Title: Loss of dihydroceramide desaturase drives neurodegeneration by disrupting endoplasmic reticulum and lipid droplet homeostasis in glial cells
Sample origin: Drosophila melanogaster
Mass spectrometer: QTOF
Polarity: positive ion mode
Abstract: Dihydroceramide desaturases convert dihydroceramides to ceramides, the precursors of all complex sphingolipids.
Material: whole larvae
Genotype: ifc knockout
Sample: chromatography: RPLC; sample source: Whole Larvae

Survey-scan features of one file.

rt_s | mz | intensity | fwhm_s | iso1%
1024 | 355.242 | 1.7e3 | 15 | -
1024 | 226.952 | 1.6e3 | 14 | -
1025 | 240.229 | 1.4e3 | 17 | -
1025 | 744.584 | 1.6e3 | 9 | 50
1026 | 225.209 | 3.6e3 | 14 | -
1026 | 155.129 | 2.3e3 | 37 | -
1026 | 744.546 | 1.5e3 | 3 | -
1026 | 363.231 | 1.5e3 | 16 | -
1026 | 131.112 | 3.3e3 | 27 | -
1027 | 627.438 | 8.1e3 | 5 | 44
1027 | 80.948 | 1.5e3 | 15 | -
1027 | 606.509 | 6.3e3 | 6 | 41
1028 | 774.503 | 1.6e3 | 5 | 57
1028 | 777.548 | 5.8e3 | 5 | 53
1028 | 793.524 | 2.0e3 | 4 | 46
1029 | 752.520 | 5.0e3 | 6 | 41
1029 | 970.555 | 2.7e3 | 9 | 55
1029 | 912.525 | 2.0e3 | 10 | 72
1029 | 981.514 | 1.4e3 | 10 | -
1030 | 665.582 | 2.1e3 | 13 | -
1030 | 934.518 | 1.9e3 | 10 | 74
1030 | 964.532 | 1.9e3 | 9 | -
1030 | 889.686 | 5.6e3 | 9 | -
1030 | 883.519 | 2.9e3 | 10 | 58
1030 | 856.506 | 1.6e3 | 7 | -
1031 | 184.074 | 2.1e3 | 14 | -
1031 | 847.546 | 1.9e3 | 9 | 78
1031 | 721.645 | 1.7e3 | 8 | 50
1031 | 804.621 | 1.6e3 | 8 | 69
1031 | 1185.353 | 2.4e3 | 6 | 144
1031 | 791.056 | 2.3e3 | 7 | 42
1031 | 1193.340 | 2.2e3 | 5 | -
1031 | 980.511 | 2.1e3 | 9 | -
1031 | 986.528 | 2.1e3 | 10 | -
1031 | 903.522 | 1.7e3 | 9 | 45
1031 | 1261.827 | 1.4e3 | 6 | 57
1032 | 779.558 | 3.1e3 | 8 | 105
1032 | 890.689 | 3.1e3 | 9 | -
1032 | 1196.349 | 2.9e3 | 5 | 133
1032 | 1151.364 | 2.8e3 | 5 | 155
1032 | 1230.843 | 2.7e3 | 6 | -
1032 | 399.771 | 2.0e3 | 8 | 59
1032 | 1159.344 | 1.5e3 | 5 | 108
1032 | 882.042 | 1.4e3 | 11 | 96
1032 | 1542.646 | 6.3e3 | 5 | 242
1032 | 1531.147 | 3.0e3 | 4 | 144
1032 | 848.049 | 1.9e3 | 7 | 76
1032 | 1191.335 | 1.9e3 | 5 | 144
1032 | 1610.129 | 1.4e3 | 5 | 126
1033 | 813.554 | 1.8e3 | 7 | 110
1033 | 828.561 | 1.8e3 | 13 | -
1033 | 844.536 | 3.7e3 | 9 | 58
1033 | 790.556 | 2.3e3 | 7 | 69
1033 | 881.539 | 2.2e3 | 7 | -
1033 | 1230.342 | 2.1e3 | 5 | -
1033 | 1193.842 | 2.1e3 | 6 | 89
1033 | 958.528 | 1.8e3 | 9 | -
1033 | 1197.854 | 1.8e3 | 6 | -
1034 | 880.536 | 2.4e3 | 9 | -
1034 | 1204.843 | 2.3e3 | 6 | 122
1034 | 1544.654 | 1.8e3 | 6 | 149
1034 | 902.518 | 2.3e3 | 9 | -
1034 | 853.558 | 1.4e3 | 9 | -
1035 | 1556.154 | 1.7e3 | 4 | 57
1036 | 1175.364 | 5.3e3 | 5 | 126
1036 | 869.546 | 2.3e3 | 17 | -
1036 | 1555.652 | 2.0e3 | 5 | -
1036 | 687.559 | 1.6e3 | 10 | 49
1036 | 570.472 | 7.4e3 | 9 | -
1036 | 605.550 | 2.6e3 | 6 | 56
1037 | 785.085 | 4.7e3 | 6 | 22
1037 | 1568.158 | 3.7e3 | 5 | 115
1037 | 575.429 | 2.0e3 | 5 | 38
1037 | 1568.660 | 1.4e3 | 5 | 304
1037 | 792.568 | 2.2e3 | 6 | 65
1038 | 1546.174 | 4.0e3 | 8 | 87
1038 | 571.475 | 2.8e3 | 9 | 25
1038 | 946.563 | 1.5e3 | 10 | -
1038 | 960.531 | 1.4e3 | 11 | 80
1038 | 1188.371 | 6.9e3 | 5 | 121
1038 | 1211.367 | 1.4e3 | 6 | 135
1039 | 915.701 | 4.1e3 | 9 | 55
1039 | 1231.360 | 2.7e3 | 6 | 69
1039 | 854.575 | 2.4e3 | 9 | 60
1039 | 909.535 | 2.1e3 | 9 | 67
1040 | 878.576 | 4.9e3 | 10 | -
1040 | 805.574 | 2.4e3 | 7 | 97
1040 | 1597.182 | 1.6e3 | 6 | -
1040 | 1269.365 | 1.5e3 | 6 | 136
1040 | 866.540 | 9.6e3 | 10 | -
1040 | 1594.174 | 8.9e3 | 5 | 116
1040 | 1594.676 | 5.1e3 | 5 | 201
1040 | 892.543 | 3.3e3 | 9 | -
1040 | 1235.372 | 2.3e3 | 5 | 141
1040 | 839.568 | 2.0e3 | 6 | 80
1040 | 873.561 | 1.9e3 | 7 | -
1040 | 412.778 | 1.8e3 | 7 | 62
1040 | 816.570 | 1.8e3 | 8 | 101
1040 | 1191.890 | 1.6e3 | 5 | -
1041 | 1224.375 | 1.8e3 | 5 | 143
1041 | 1243.859 | 1.7e3 | 10 | 123
1041 | 990.547 | 1.6e3 | 10 | -
1041 | 840.561 | 1.5e3 | 4 | -
1041 | 870.552 | 3.0e3 | 9 | 65
1041 | 1191.389 | 2.5e3 | 5 | -
1041 | 1231.861 | 2.2e3 | 6 | 87
1041 | 984.544 | 1.9e3 | 9 | 54
1042 | 944.557 | 7.6e3 | 11 | 56
1042 | 748.585 | 4.1e3 | 8 | 53
1042 | 907.555 | 2.3e3 | 7 | 49
1042 | 874.063 | 1.7e3 | 6 | 68
1042 | 799.607 | 1.4e3 | 5 | -
1042 | 996.569 | 2.2e3 | 10 | 51
1042 | 928.534 | 2.1e3 | 11 | 68
1042 | 938.539 | 1.9e3 | 11 | 76
1042 | 1006.526 | 1.9e3 | 11 | 69
1043 | 906.551 | 2.3e3 | 9 | -
1043 | 513.451 | 3.6e3 | 5 | 43
1043 | 597.404 | 1.4e3 | 5 | -
1044 | 1012.544 | 1.7e3 | 11 | 61
1044 | 614.571 | 4.6e3 | 5 | 44
1044 | 603.421 | 3.7e3 | 5 | 44
1045 | 596.489 | 3.8e3 | 7 | 49
1045 | 803.565 | 3.4e3 | 5 | 54
1045 | 600.553 | 1.5e3 | 5 | 50
1046 | 790.560 | 7.3e3 | 8 | -
1046 | 601.444 | 2.6e3 | 7 | 36
1046 | 617.419 | 1.4e3 | 5 | -
1047 | 575.428 | 5.4e3 | 6 | 43
1047 | 654.567 | 1.7e3 | 7 | 49
1047 | 90.976 | 1.4e3 | 9 | -
1048 | 570.472 | 6.9e3 | 8 | 45
1048 | 791.563 | 3.5e3 | 9 | -
1048 | 591.403 | 3.4e3 | 6 | 41
1048 | 812.544 | 2.7e3 | 8 | 50
1048 | 226.952 | 1.6e3 | 5 | -
1049 | 239.225 | 5.5e3 | 6 | 18
1049 | 225.210 | 2.3e3 | 7 | -
1049 | 369.258 | 1.4e3 | 7 | -
1049 | 1073.894 | 2.4e3 | 4 | 56
1049 | 266.244 | 1.7e3 | 5 | -
1050 | 317.241 | 3.0e3 | 7 | -
1050 | 425.215 | 1.5e3 | 8 | -
1050 | 608.467 | 1.4e3 | 7 | -
1050 | 629.436 | 2.2e3 | 6 | 52
1050 | 983.874 | 1.9e3 | 6 | 69
1051 | 123.089 | 1.9e3 | 4 | -
1051 | 822.598 | 1.8e3 | 5 | 58
1052 | 800.616 | 7.9e3 | 7 | 54
1052 | 830.489 | 3.5e3 | 9 | -
1052 | 738.585 | 2.4e3 | 7 | 50
1052 | 612.556 | 2.3e3 | 6 | 40
1052 | 834.599 | 2.2e3 | 8 | 55
1052 | 898.476 | 1.9e3 | 9 | -
1052 | 1099.908 | 9.2e3 | 5 | 83
1052 | 626.575 | 2.8e3 | 6 | 38
1052 | 824.472 | 2.2e3 | 9 | -
1052 | 598.539 | 1.5e3 | 6 | -
1053 | 285.243 | 9.4e3 | 5 | -
1053 | 640.587 | 8.3e3 | 6 | 45
1053 | 763.505 | 8.1e3 | 9 | -
1053 | 796.582 | 6.1e3 | 10 | -
1053 | 778.476 | 2.6e3 | 8 | -
1053 | 539.467 | 5.0e3 | 5 | 42
1053 | 802.491 | 2.7e3 | 8 | 51
1053 | 1121.768 | 2.3e3 | 7 | -
1053 | 1132.762 | 1.8e3 | 7 | -
1054 | 737.513 | 1.5e3 | 5 | 98
1054 | 808.496 | 1.4e3 | 8 | -
1054 | 1492.028 | 1.4e3 | 6 | -
1054 | 805.643 | 9.5e3 | 7 | 58
1054 | 516.426 | 2.3e3 | 18 | -
1054 | 1469.040 | 1.9e3 | 4 | 169
1055 | 1502.016 | 2.5e3 | 6 | 77
1055 | 791.626 | 2.3e3 | 7 | 54
1055 | 526.519 | 3.0e3 | 10 | -
1055 | 1480.535 | 2.6e3 | 5 | 207
1055 | 1458.552 | 2.3e3 | 5 | 74
1055 | 123.086 | 1.7e3 | 14 | -
1055 | 1121.268 | 1.7e3 | 7 | 112
1056 | 1480.032 | 4.8e3 | 6 | 112
1056 | 696.650 | 3.5e3 | 9 | 58
1057 | 596.490 | 3.1e3 | 6 | 40
1057 | 548.500 | 2.3e3 | 5 | 49
1057 | 764.509 | 2.3e3 | 8 | -
1057 | 831.493 | 1.8e3 | 9 | -
1057 | 1504.031 | 1.4e3 | 7 | 48
1058 | 847.478 | 1.5e3 | 11 | 69
1058 | 1484.064 | 1.6e3 | 6 | 106
1059 | 1125.924 | 1.4e3 | 5 | 72
1059 | 1506.048 | 1.4e3 | 5 | 81
1059 | 1462.082 | 2.0e3 | 6 | 96
1059 | 806.570 | 1.4e3 | 17 | -
1060 | 558.476 | 4.7e3 | 5 | 35
1060 | 794.650 | 2.2e3 | 10 | -
1060 | 490.338 | 1.6e3 | 59 | -
1060 | 313.272 | 1.4e3 | 9 | -
1061 | 556.527 | 7.4e3 | 4 | 40
1061 | 578.517 | 5.9e3 | 13 | 37
1061 | 652.587 | 3.0e3 | 7 | 55
